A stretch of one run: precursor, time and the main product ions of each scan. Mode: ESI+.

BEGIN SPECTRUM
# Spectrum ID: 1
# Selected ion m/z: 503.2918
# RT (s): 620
179.0729: 19.48
198.0234: 25.97
290.1374: 14.94
299.1476: 13.63
299.9365: 11.04
303.1871: 24.02
336.9890: 20.78
344.1649: 12.98
351.0899: 16.22
386.2069: 18.83
399.2490: 19.48
415.2119: 14.29
437.2017: 22.72
438.1508: 12.98
443.2697: 11.04
457.2769: 100.00
458.2167: 12.33
458.3001: 15.58
459.2564: 22.07
500.5253: 16.22
501.3306: 27.93
501.3691: 57.15
END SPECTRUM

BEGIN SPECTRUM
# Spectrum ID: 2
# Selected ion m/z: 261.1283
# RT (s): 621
90.9766: 4.35
121.0629: 3.31
133.1025: 3.31
154.0667: 5.23
192.8984: 3.66
245.0884: 3.83
261.1296: 100.00
END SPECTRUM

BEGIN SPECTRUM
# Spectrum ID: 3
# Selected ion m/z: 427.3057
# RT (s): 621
90.9783: 13.92
165.0730: 6.73
167.1128: 6.73
177.0977: 4.41
190.0415: 5.34
190.9652: 4.41
190.9847: 9.05
235.1220: 10.91
265.2419: 4.18
273.2380: 3.94
309.2810: 6.03
386.9722: 5.11
425.1074: 3.94
425.1656: 5.34
425.2244: 8.59
425.4813: 8.59
427.3078: 100.00
END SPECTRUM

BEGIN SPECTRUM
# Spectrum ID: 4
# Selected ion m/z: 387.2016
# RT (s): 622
107.9639: 4.91
149.1388: 3.60
243.1133: 4.42
259.1498: 3.44
272.9889: 2.62
273.0313: 3.76
283.1385: 2.95
283.2719: 3.44
284.1535: 6.55
341.1935: 20.95
342.1971: 4.42
361.0089: 3.93
385.1204: 2.78
385.1652: 2.62
385.2519: 24.72
385.2909: 3.60
387.2024: 100.00
END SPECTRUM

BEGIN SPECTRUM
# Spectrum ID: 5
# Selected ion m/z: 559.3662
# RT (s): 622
87.0451: 50.00
142.0949: 29.15
191.0203: 27.76
198.0812: 38.88
225.8842: 25.00
226.1123: 40.27
251.9846: 23.61
299.2139: 48.61
367.1807: 25.00
370.2653: 22.22
419.2268: 27.76
423.2009: 22.22
427.2646: 22.22
440.9978: 25.00
443.2432: 25.00
451.6922: 63.86
478.9561: 34.71
479.5162: 29.15
504.9579: 25.00
515.3185: 100.00
517.3207: 38.88
556.3556: 31.93
557.0508: 30.54
557.3760: 65.25
557.5733: 36.10
END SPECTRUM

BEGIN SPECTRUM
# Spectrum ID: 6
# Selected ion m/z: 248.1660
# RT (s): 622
80.9438: 2.98
83.0576: 4.03
124.0867: 100.00
125.0896: 4.47
148.0865: 12.82
165.1168: 9.39
166.1153: 3.88
189.0123: 2.68
189.1065: 4.32
190.9657: 2.53
206.1383: 4.62
248.1647: 4.32
END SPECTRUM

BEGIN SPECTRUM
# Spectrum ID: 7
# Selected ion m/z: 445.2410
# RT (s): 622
121.0390: 3.33
123.1179: 2.40
137.0911: 2.27
162.9972: 3.20
237.0966: 2.80
244.0534: 2.27
274.8766: 2.13
278.9780: 3.87
284.8838: 2.93
285.9582: 2.80
301.1640: 4.53
341.2046: 6.80
365.0319: 5.20
371.2214: 2.67
388.9592: 2.13
399.2318: 5.47
399.2716: 2.67
402.9552: 2.67
441.4447: 2.93
443.2275: 4.27
443.2915: 28.93
443.3279: 30.13
445.2427: 100.00
END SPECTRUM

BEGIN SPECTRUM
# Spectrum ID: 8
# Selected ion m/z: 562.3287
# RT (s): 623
89.0694: 5.01
124.0376: 6.49
135.0012: 5.01
175.0354: 5.75
282.2834: 10.20
283.2620: 6.49
290.0055: 5.01
310.3181: 15.40
311.0353: 4.45
326.9384: 5.01
393.3000: 5.01
413.0211: 6.68
427.3042: 6.31
457.2742: 12.62
505.2844: 5.94
515.3229: 13.92
522.9649: 4.27
525.1716: 4.27
559.1345: 5.01
559.3820: 100.00
559.5149: 51.04
559.8730: 11.32
560.1700: 5.57
560.2036: 4.27
560.3825: 32.10
560.5252: 14.85
560.7717: 6.68
562.3296: 28.58
END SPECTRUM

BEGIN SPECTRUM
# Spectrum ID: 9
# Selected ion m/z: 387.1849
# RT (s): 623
168.0854: 7.26
204.0711: 8.72
285.0610: 4.84
322.1629: 5.09
330.2554: 7.26
339.2149: 6.06
341.1865: 25.91
384.1183: 4.60
384.2810: 6.06
385.2545: 100.00
385.3028: 5.81
END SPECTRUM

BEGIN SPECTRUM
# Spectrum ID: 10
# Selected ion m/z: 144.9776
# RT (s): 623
121.9653: 100.00
131.9615: 15.71
132.9649: 1.77
134.0551: 1.55
144.9813: 42.55
END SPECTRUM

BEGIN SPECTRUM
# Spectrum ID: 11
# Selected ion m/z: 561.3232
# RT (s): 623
141.0724: 3.46
162.9021: 2.79
172.9744: 2.39
223.1634: 4.65
280.2786: 4.92
282.2711: 7.18
294.2719: 5.45
310.2732: 4.65
352.7961: 4.52
352.9408: 2.39
359.0083: 4.25
399.1200: 2.26
424.9888: 2.26
436.9800: 4.25
442.9265: 3.19
457.2809: 5.45
473.2792: 3.72
499.7681: 3.06
505.2781: 4.65
515.3198: 17.69
522.9667: 2.66
540.5225: 2.93
546.3637: 3.59
559.2527: 2.39
559.3831: 59.33
559.5153: 44.29
559.7148: 2.39
561.3281: 100.00
END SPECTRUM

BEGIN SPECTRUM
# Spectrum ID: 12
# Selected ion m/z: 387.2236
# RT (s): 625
95.0822: 31.81
190.9711: 15.58
218.9136: 14.93
227.0858: 11.68
242.1934: 17.53
316.9875: 13.64
318.9969: 29.22
339.3484: 18.82
341.1944: 73.39
342.2010: 36.35
385.2542: 100.00
385.3158: 20.78
END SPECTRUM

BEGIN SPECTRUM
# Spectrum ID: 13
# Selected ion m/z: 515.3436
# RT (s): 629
107.9455: 75.00
132.9639: 94.46
187.0332: 52.77
284.2566: 52.77
295.1429: 44.46
312.0386: 97.23
325.1588: 72.23
336.8171: 100.00
351.0097: 66.70
369.2258: 75.00
378.1613: 63.88
381.2129: 94.46
396.9976: 55.58
411.2755: 91.70
436.9656: 47.23
444.2102: 66.70
471.3455: 47.23
477.7915: 44.46
512.1207: 75.00
513.3313: 80.58
513.5074: 44.46
513.7515: 50.00
END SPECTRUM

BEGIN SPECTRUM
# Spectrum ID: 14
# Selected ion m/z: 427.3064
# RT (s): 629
90.9756: 7.26
123.0390: 4.40
127.0744: 5.55
169.1716: 6.50
177.0895: 3.63
177.1107: 4.59
248.1771: 6.12
258.2782: 4.21
287.0975: 6.12
355.3205: 5.74
357.9711: 3.25
359.0975: 4.78
365.1965: 5.35
370.9536: 3.82
378.9600: 5.74
386.9716: 3.44
386.9946: 3.44
387.1303: 4.21
425.1938: 6.31
425.6940: 8.22
427.3019: 100.00
END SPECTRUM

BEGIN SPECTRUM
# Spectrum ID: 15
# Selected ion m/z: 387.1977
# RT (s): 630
82.9452: 2.11
88.0726: 3.27
89.0586: 2.22
93.9909: 3.49
133.0874: 1.79
137.1295: 2.32
177.8848: 4.12
187.1474: 2.75
217.0423: 2.32
218.9215: 2.53
237.1533: 2.64
253.0997: 1.79
256.0953: 2.43
278.0884: 2.85
278.9885: 2.22
318.9998: 4.22
341.1897: 3.38
342.2015: 2.53
371.2368: 2.32
385.1678: 1.79
385.2558: 20.80
387.1984: 100.00
END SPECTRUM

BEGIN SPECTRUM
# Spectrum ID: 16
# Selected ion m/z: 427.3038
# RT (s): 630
90.9766: 10.56
133.0874: 5.58
165.0988: 7.97
172.9830: 5.98
178.1224: 3.98
204.1191: 3.59
287.1946: 3.59
345.0121: 4.98
364.1800: 5.58
371.1221: 3.19
386.9751: 4.58
417.2415: 3.59
425.2316: 5.18
425.2855: 5.18
425.3118: 4.78
425.3670: 6.97
427.3021: 100.00
END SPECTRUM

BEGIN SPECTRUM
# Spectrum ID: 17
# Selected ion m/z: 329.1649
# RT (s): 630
90.9770: 48.74
163.0013: 100.00
190.9711: 64.12
225.1048: 61.55
236.8903: 51.29
255.9005: 53.86
268.2971: 58.98
286.9668: 74.39
END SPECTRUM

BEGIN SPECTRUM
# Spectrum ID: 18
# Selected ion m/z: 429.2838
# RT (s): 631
90.9773: 6.61
177.0912: 5.00
221.1190: 3.75
303.0369: 5.36
367.2780: 4.28
385.2274: 3.75
387.2205: 5.18
415.2493: 4.64
427.2574: 4.46
427.3023: 100.00
429.2802: 24.65
END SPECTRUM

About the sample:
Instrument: maXis
Study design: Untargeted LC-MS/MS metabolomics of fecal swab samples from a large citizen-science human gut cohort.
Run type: blank
Project: AmericanGut3K dataset
